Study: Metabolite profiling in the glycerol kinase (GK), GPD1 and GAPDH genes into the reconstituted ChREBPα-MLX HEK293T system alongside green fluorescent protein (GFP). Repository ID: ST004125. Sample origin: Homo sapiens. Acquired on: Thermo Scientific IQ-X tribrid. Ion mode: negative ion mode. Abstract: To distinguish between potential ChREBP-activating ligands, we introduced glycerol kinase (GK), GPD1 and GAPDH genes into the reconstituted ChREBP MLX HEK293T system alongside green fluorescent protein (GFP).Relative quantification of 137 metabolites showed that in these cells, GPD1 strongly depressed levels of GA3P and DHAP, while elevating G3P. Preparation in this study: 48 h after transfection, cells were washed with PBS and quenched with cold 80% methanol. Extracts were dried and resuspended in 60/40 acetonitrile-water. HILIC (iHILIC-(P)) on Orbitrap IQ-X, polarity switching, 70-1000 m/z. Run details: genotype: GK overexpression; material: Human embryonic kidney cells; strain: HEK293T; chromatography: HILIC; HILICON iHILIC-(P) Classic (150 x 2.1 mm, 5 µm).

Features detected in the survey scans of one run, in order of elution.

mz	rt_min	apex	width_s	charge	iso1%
178.051	9.45	3.1e4	20	-	-
125.035	9.45	3.0e4	9	-	-
603.961	9.45	2.9e4	6	-	-
447.991	9.45	2.9e4	7	-	-
307.151	9.45	2.9e4	7	-	-
778.995	9.45	2.9e4	6	-	-
97.041	9.45	2.8e4	26	-	-
139.897	9.45	2.7e4	8	-	-
123.056	9.45	2.6e4	18	-	-
75.994	9.45	2.5e4	7	-	-
262.962	9.45	2.5e4	8	-	-
91.040	9.45	2.4e4	18	-	-
137.024	9.45	2.3e4	8	-	-
87.045	9.45	2.3e4	36	-	-
144.066	9.45	2.3e4	59	-	-
294.485	9.45	2.2e4	6	-	-
157.123	9.45	2.1e4	20	-	-
104.035	9.45	2.1e4	20	-	-
252.992	9.45	2.1e4	4	-	-
156.066	9.45	2.1e4	11	-	-
219.175	9.45	2.1e4	6	-	-
197.097	9.45	2.0e4	20	-	-
184.061	9.45	2.0e4	12	-	-
235.170	9.45	2.0e4	7	-	-
83.014	9.45	2.0e4	8	-	-
72.009	9.45	2.0e4	28	-	-
115.051	9.45	2.0e4	8	-	-
159.030	9.45	1.9e4	11	-	-
560.956	9.45	1.8e4	6	-	-
509.951	9.45	1.8e4	6	-	-
171.066	9.45	1.7e4	8	-	-
126.056	9.45	1.7e4	12	-	-
137.035	9.45	1.7e4	34	-	-
165.056	9.45	1.5e4	12	-	-
97.029	9.45	1.5e4	18	-	-
266.151	9.45	1.5e4	7	-	-
295.807	9.45	1.5e4	28	-	-
154.062	9.45	1.5e4	50	-	-
116.025	9.45	1.5e4	11	-	-
199.170	9.45	1.4e4	9	-	-
98.025	9.47	1.9e5	58	-	-
393.072	9.47	1.9e5	7	1	15
96.009	9.47	1.0e5	36	-	-
82.030	9.47	4.8e4	50	-	-
135.045	9.47	4.6e4	36	-	-
117.004	9.47	2.5e4	7	-	-
311.469	9.47	2.1e4	7	-	-
119.035	9.47	1.3e4	20	-	-
190.035	9.50	2.9e4	6	-	-
96.977	9.50	1.8e4	18	-	-
88.988	9.52	1.5e5	11	-	-
146.046	9.52	1.3e5	9	-	-
349.054	9.52	4.7e4	14	-	-
172.958	9.52	4.5e4	9	-	-
520.966	9.52	2.4e4	9	-	-
302.010	9.52	2.2e4	9	-	-
415.520	9.52	2.1e4	6	-	-
832.048	9.52	1.8e4	8	-	-
75.772	9.52	1.7e4	8	-	-
75.771	9.52	1.3e4	9	-	-
151.038	9.55	9.0e4	9	-	-
130.033	9.55	8.2e4	9	-	-
607.173	9.55	4.3e4	6	-	-
105.019	9.55	2.2e4	18	-	-
166.975	9.55	2.2e4	14	-	-
713.951	9.55	1.4e4	12	-	-
370.978	9.57	2.1e5	6	-	-
109.041	9.57	6.0e4	6	-	-
83.025	9.57	5.4e4	6	-	-
569.238	9.57	5.0e4	8	1	30
226.942	9.57	3.7e4	8	-	-
95.025	9.57	3.7e4	36	-	-
288.959	9.57	3.6e4	8	-	-
99.020	9.57	2.3e4	37	-	-
100.004	9.57	1.9e4	37	-	-
210.972	9.57	1.7e4	8	-	-
244.952	9.57	1.7e4	6	-	-
341.039	9.57	1.7e4	6	-	-
156.030	9.57	1.2e4	9	-	-
284.911	9.60	5.3e4	6	-	-
289.995	9.60	4.3e4	8	-	-
125.024	9.60	3.9e4	8	-	-
244.997	9.60	3.6e4	6	-	-
187.025	9.60	3.0e4	6	-	-
403.012	9.60	2.4e4	13	1	27
194.906	9.60	2.1e4	6	-	-
96.977	9.60	2.1e4	5	-	-
218.013	9.60	1.9e4	8	-	-
196.895	9.60	1.4e4	6	-	-
116.960	9.63	2.0e5	14	-	-
116.072	9.63	1.7e5	61	-	-
98.967	9.63	1.7e5	5	-	-
121.041	9.63	1.7e5	59	-	-
174.937	9.63	1.7e5	11	-	-
387.035	9.63	1.4e5	9	-	-
80.965	9.63	1.1e5	6	-	-
97.959	9.63	1.1e5	8	-	-
289.068	9.63	8.9e4	8	-	-
114.902	9.63	8.6e4	58	-	-
643.116	9.63	8.6e4	8	-	-
309.506	9.63	6.8e4	6	-	-
85.004	9.63	6.6e4	48	-	-
130.051	9.63	6.2e4	20	-	-
338.066	9.63	5.0e4	5	-	-
115.059	9.63	4.9e4	20	-	-
840.036	9.63	4.8e4	5	-	-
332.021	9.63	4.6e4	6	-	-
129.039	9.63	4.3e4	20	-	-
143.035	9.63	4.1e4	15	-	-
283.264	9.63	4.1e4	20	1	22
129.056	9.63	3.9e4	59	-	-
252.915	9.63	3.8e4	11	-	-
620.020	9.63	3.7e4	6	-	-
131.035	9.63	3.4e4	20	-	-
852.107	9.63	3.2e4	5	-	-
403.555	9.63	3.1e4	6	-	-
181.072	9.63	2.9e4	59	-	-
266.958	9.63	2.9e4	5	-	-
116.929	9.63	2.8e4	8	-	-
239.140	9.63	2.5e4	6	-	-
91.022	9.63	2.4e4	18	-	-
133.052	9.63	2.3e4	20	-	-
119.054	9.63	2.2e4	15	-	-
140.046	9.63	2.1e4	58	-	-
110.940	9.63	2.0e4	6	-	-
144.030	9.63	1.9e4	40	-	-
131.091	9.63	1.9e4	18	-	-
149.994	9.63	1.9e4	11	-	-
108.012	9.63	1.9e4	8	-	-
185.057	9.63	1.8e4	8	-	-
77.970	9.63	1.8e4	9	-	-
308.072	9.63	1.7e4	5	-	-
146.025	9.63	1.7e4	6	-	-
157.051	9.63	1.6e4	18	-	-
143.108	9.63	1.6e4	6	-	-
207.015	9.63	1.6e4	5	-	-
341.079	9.63	1.6e4	6	-	-
641.912	9.63	1.5e4	6	-	-
198.954	9.63	1.5e4	5	-	-
382.550	9.63	1.4e4	8	-	-
663.885	9.63	1.4e4	8	-	-
140.035	9.63	1.4e4	20	-	-
138.020	9.63	1.4e4	6	-	-
200.986	9.63	1.3e4	6	-	-
118.897	9.63	1.3e4	50	-	-
176.843	9.63	1.2e4	5	-	-
196.931	9.65	1.2e5	9	-	-
195.927	9.65	1.1e5	9	-	-
232.883	9.65	8.2e4	9	-	-
134.916	9.65	7.1e4	9	-	-
118.942	9.65	4.4e4	9	-	-
321.055	9.65	4.1e4	8	2	21
603.956	9.65	2.5e4	8	-	-
271.057	9.68	4.7e4	9	-	-
499.978	9.68	4.2e4	6	-	-
194.914	9.68	1.3e4	6	-	-
293.534	9.70	3.8e4	9	2	18
686.041	9.70	2.6e4	6	-	-
243.018	9.70	1.6e4	6	-	-
134.895	9.73	3.8e4	13	-	-
86.000	9.73	2.1e4	5	-	-
275.088	9.78	1.3e5	8	1	10
96.977	9.78	1.4e4	13	-	-
129.024	9.81	4.4e4	10	-	-
173.016	9.81	4.4e4	10	-	-
243.062	9.81	3.1e4	11	1	10
124.007	9.81	1.6e4	8	-	-
173.018	9.84	3.9e4	11	-	-
173.020	9.84	1.4e4	10	-	-
130.033	9.84	1.4e4	8	-	-
129.014	9.87	2.4e4	10	-	-
132.030	9.87	2.4e4	8	-	-
353.004	9.87	2.4e4	8	-	-
166.975	9.89	1.2e5	6	-	-
649.100	9.89	8.6e4	9	1	26
306.067	9.89	5.5e4	9	2	31
633.125	9.89	4.2e4	9	1	29
325.071	9.89	1.5e4	6	-	-
272.089	9.89	1.3e4	8	-	-
482.262	9.89	1.3e4	9	-	-
87.009	9.94	1.7e5	6	-	-
371.538	9.97	2.0e5	8	2	29
248.973	9.97	2.0e5	16	-	-
744.083	9.97	1.5e5	8	1	31
191.011	9.97	1.3e5	14	-	-
465.982	9.97	3.9e4	11	-	-
83.025	9.97	2.2e4	12	-	-
116.900	9.97	2.1e4	25	-	-
72.009	9.97	1.4e4	14	-	-
109.041	9.99	2.5e4	8	-	-
106.041	9.99	2.5e4	11	-	-
111.004	9.99	2.2e4	17	-	-
217.016	10.05	1.4e5	12	-	-
101.024	10.05	1.4e5	24	-	-
228.975	10.05	9.3e4	6	-	-
405.016	10.05	8.9e4	5	-	-
168.999	10.05	8.3e4	6	-	-
130.998	10.05	7.7e4	6	-	-
74.994	10.05	6.8e4	16	-	-
213.001	10.05	4.6e4	6	-	-
